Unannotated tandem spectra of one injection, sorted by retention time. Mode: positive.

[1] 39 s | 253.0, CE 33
strong (>30%): 235.2 234.1 216.8 215.9 214.8
medium (5-30%): 243.3 236.3 225.1 210.8 208.2 199.2 197.1 176.9 152.0 147.0 139.1 120.0 106.0

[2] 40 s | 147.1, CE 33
strong (>30%): 130.0
weak (<5%): 101.0

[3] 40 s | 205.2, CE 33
strong (>30%): 187.2 169.9
medium (5-30%): 186.2 169.0
weak (<5%): 188.1

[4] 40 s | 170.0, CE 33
strong (>30%): 152.1 151.0 141.1
medium (5-30%): 170.0 156.2 153.1 142.1 132.9 124.0 123.0 88.9 77.9 73.9 72.0
weak (<5%): 143.1 125.0 109.1 102.0

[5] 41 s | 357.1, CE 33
strong (>30%): 339.2
medium (5-30%): 338.3 169.9
weak (<5%): 340.2 337.5

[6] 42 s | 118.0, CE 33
strong (>30%): 118.0
weak (<5%): 100.1

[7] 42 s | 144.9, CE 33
strong (>30%): 126.9
medium (5-30%): 145.1 126.0 99.0 96.9 84.9
weak (<5%): 128.0 117.0 116.0 114.9 108.9 98.0 72.9 70.9 68.8

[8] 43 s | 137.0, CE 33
strong (>30%): 118.8 90.7
medium (5-30%): 137.0 108.7
weak (<5%): 99.9 92.8

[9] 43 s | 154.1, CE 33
strong (>30%): 137.1
medium (5-30%): 136.2
weak (<5%): 135.1 125.0 107.0

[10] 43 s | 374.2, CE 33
strong (>30%): 339.3
medium (5-30%): 357.1 338.2 170.1
weak (<5%): 356.1 169.4 152.0

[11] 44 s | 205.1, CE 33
strong (>30%): 187.0 170.1
medium (5-30%): 186.0 169.1
weak (<5%): 188.0 159.1 158.1

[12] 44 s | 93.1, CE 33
strong (>30%): 92.8 74.8
medium (5-30%): 56.9

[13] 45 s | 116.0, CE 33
strong (>30%): 115.9 69.8
weak (<5%): 83.9

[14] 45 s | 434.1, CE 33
strong (>30%): 417.1 416.5 255.0
weak (<5%): 325.1 163.1

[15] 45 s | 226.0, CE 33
strong (>30%): 123.9
medium (5-30%): 125.0 103.0
weak (<5%): 85.0

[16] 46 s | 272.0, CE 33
strong (>30%): 255.0

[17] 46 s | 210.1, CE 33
strong (>30%): 193.0

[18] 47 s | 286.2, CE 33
strong (>30%): 123.9
medium (5-30%): 268.9 251.2

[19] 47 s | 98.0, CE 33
strong (>30%): 97.8
weak (<5%): 79.0 69.9 69.0

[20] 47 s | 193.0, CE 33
strong (>30%): 174.9 156.9 146.9
medium (5-30%): 174.2 164.4
weak (<5%): 176.1 165.1 163.5 139.0 135.0 129.1 119.1 94.9

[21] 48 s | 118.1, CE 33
strong (>30%): 118.0 100.9
medium (5-30%): 100.0

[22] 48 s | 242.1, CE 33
strong (>30%): 224.0
medium (5-30%): 225.0 206.8 189.0
weak (<5%): 205.8

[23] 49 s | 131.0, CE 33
strong (>30%): 113.9
medium (5-30%): 131.1
weak (<5%): 72.0

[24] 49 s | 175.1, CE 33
strong (>30%): 128.9 127.9 111.9
medium (5-30%): 157.1 84.0
weak (<5%): 175.2 158.1 156.3 139.3 130.0 116.0 115.0 113.0 85.0 69.9

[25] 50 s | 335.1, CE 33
strong (>30%): 122.9
weak (<5%): 219.0

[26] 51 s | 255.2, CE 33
strong (>30%): 122.9

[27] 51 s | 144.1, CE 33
strong (>30%): 144.1 83.9
weak (<5%): 126.9 126.0 125.0 96.9 85.0

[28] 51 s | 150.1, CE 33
strong (>30%): 150.0
weak (<5%): 132.9 131.9 130.9 123.1 122.0

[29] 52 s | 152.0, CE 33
strong (>30%): 134.9
medium (5-30%): 123.0
weak (<5%): 152.0 133.0 124.0

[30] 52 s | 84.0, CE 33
strong (>30%): 83.9

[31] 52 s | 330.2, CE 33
strong (>30%): 294.9 258.9
medium (5-30%): 313.1 312.5 277.0 240.9
weak (<5%): 258.3 217.1 198.1 162.9

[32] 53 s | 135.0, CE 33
strong (>30%): 106.7 88.8
medium (5-30%): 135.0 116.9
weak (<5%): 115.9

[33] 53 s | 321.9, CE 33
strong (>30%): 278.0
weak (<5%): 261.0

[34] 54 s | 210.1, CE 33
strong (>30%): 192.9
medium (5-30%): 192.2
weak (<5%): 191.2 175.1

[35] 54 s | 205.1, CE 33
strong (>30%): 187.0
medium (5-30%): 188.0 186.1 170.1 169.1 71.9
weak (<5%): 197.2 184.2 174.2 168.3 149.1 83.9

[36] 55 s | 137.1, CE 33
strong (>30%): 135.9
medium (5-30%): 136.9

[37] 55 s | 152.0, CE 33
strong (>30%): 152.1 134.9 123.0
medium (5-30%): 134.0 133.0 124.0 88.8
weak (<5%): 135.9 124.9 109.1 106.9 104.9 74.1

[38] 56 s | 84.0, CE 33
strong (>30%): 83.8

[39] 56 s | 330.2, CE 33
strong (>30%): 295.1
medium (5-30%): 313.0 312.3 294.5 277.0 259.1 258.5 136.1
weak (<5%): 311.1 241.1 216.9 198.1 162.8 145.0

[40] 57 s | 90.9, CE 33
strong (>30%): 90.9
medium (5-30%): 72.8

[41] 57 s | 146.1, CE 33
strong (>30%): 145.9 129.1 128.0 104.0 86.9
medium (5-30%): 127.1 85.9 59.9
weak (<5%): 130.0 110.9 104.9 99.9 88.0

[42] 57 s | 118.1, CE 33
strong (>30%): 117.9 71.9

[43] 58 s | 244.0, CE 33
strong (>30%): 111.8
weak (<5%): 83.9

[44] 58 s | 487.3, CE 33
strong (>30%): 244.0

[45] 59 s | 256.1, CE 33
strong (>30%): 124.0

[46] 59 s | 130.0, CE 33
strong (>30%): 130.0
medium (5-30%): 112.0 84.9
weak (<5%): 111.0 102.0

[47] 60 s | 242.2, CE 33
strong (>30%): 224.9
weak (<5%): 223.3 206.8 177.1

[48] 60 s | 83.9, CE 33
strong (>30%): 83.8

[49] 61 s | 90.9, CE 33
strong (>30%): 90.9
medium (5-30%): 72.9
weak (<5%): 61.9

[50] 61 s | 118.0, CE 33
strong (>30%): 117.9 72.0
weak (<5%): 101.0 99.9 98.9 90.0 85.9 84.9 75.9 73.0

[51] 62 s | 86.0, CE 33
strong (>30%): 85.9
medium (5-30%): 84.9

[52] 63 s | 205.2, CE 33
strong (>30%): 187.1 186.1
medium (5-30%): 188.0 170.1 169.0
weak (<5%): 177.1 174.1 168.3 159.9 149.0 146.1 145.1 85.0

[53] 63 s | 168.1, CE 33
strong (>30%): 149.9
weak (<5%): 151.0

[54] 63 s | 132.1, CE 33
strong (>30%): 132.0
weak (<5%): 114.1 113.0 86.9 68.9

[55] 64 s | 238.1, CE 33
strong (>30%): 220.8 202.9 112.8
medium (5-30%): 220.1 219.2 201.7 185.0 167.1 103.9
weak (<5%): 194.1 193.1 192.0 191.0 176.2 166.2 150.0 143.0

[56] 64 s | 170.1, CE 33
strong (>30%): 124.0
medium (5-30%): 153.0
weak (<5%): 151.0

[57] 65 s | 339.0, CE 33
strong (>30%): 170.1
medium (5-30%): 153.1 124.0

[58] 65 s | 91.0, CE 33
strong (>30%): 90.8
medium (5-30%): 72.9
weak (<5%): 74.0 61.9

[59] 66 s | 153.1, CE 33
strong (>30%): 135.9 107.0
weak (<5%): 125.1 101.9

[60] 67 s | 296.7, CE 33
strong (>30%): 279.1 278.1 251.9 224.0 207.9 153.1 149.1
medium (5-30%): 281.1 280.3 263.9 261.2 259.9 253.0 250.1 234.2 225.1 205.9 201.1

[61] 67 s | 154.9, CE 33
strong (>30%): 137.9 136.9 107.9
medium (5-30%): 135.9 108.9 106.9
weak (<5%): 103.0 101.9

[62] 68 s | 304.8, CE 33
strong (>30%): 153.0
medium (5-30%): 135.9
weak (<5%): 107.0

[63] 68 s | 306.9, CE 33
strong (>30%): 289.1 154.0 153.1
medium (5-30%): 288.4 247.2 175.1 155.1
weak (<5%): 290.1 278.5 273.9 271.9 270.9 261.4 227.0 157.1 140.0 137.0 136.1

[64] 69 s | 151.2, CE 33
strong (>30%): 133.0
medium (5-30%): 134.0 103.9
weak (<5%): 151.1 135.0 123.1 106.0 105.0 102.0

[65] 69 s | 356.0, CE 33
strong (>30%): 338.9 177.0
medium (5-30%): 338.2
weak (<5%): 337.3 141.0

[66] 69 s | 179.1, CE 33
strong (>30%): 148.0
medium (5-30%): 162.0 149.1 130.0 122.0
weak (<5%): 161.0 150.0 136.1

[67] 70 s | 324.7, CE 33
strong (>30%): 307.3 306.3 163.2
medium (5-30%): 315.1 305.3 297.2 295.9 291.9 289.2 288.4 287.6 279.9 279.0 277.9 173.1 162.4 153.1 112.0

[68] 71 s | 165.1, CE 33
strong (>30%): 133.1 106.9
medium (5-30%): 132.1 131.0 121.0 106.1 84.9 83.9
weak (<5%): 165.2 134.1 130.2 120.0 95.0 94.1

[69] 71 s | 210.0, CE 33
strong (>30%): 193.0
medium (5-30%): 175.0
weak (<5%): 177.9

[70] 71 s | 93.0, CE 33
strong (>30%): 92.8
medium (5-30%): 75.0

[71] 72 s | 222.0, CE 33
strong (>30%): 186.9
medium (5-30%): 204.9 204.1 186.2 169.0 112.9
weak (<5%): 143.0

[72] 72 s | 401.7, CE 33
strong (>30%): 385.1 383.3 210.1 199.3 175.0 163.1
medium (5-30%): 384.3 382.5 378.5 367.1 351.2 335.3 301.3 299.4 214.9 205.0 186.9 128.9

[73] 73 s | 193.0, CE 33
strong (>30%): 174.8
medium (5-30%): 146.8
weak (<5%): 175.9 135.1

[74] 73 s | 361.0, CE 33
strong (>30%): 324.8 163.0
medium (5-30%): 351.0 349.1 344.3 343.1 342.3 333.3 324.1 323.3 233.5 131.2
weak (<5%): 354.2 325.8 315.9 314.4 291.9 213.2

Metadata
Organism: Nicotiana tabacum
Strain: White Burley
Material: leaf
Method: LC-MS positive ion mode, Thermo LTQ
Project: M-CMV infected Nicotiana tabacum
Repository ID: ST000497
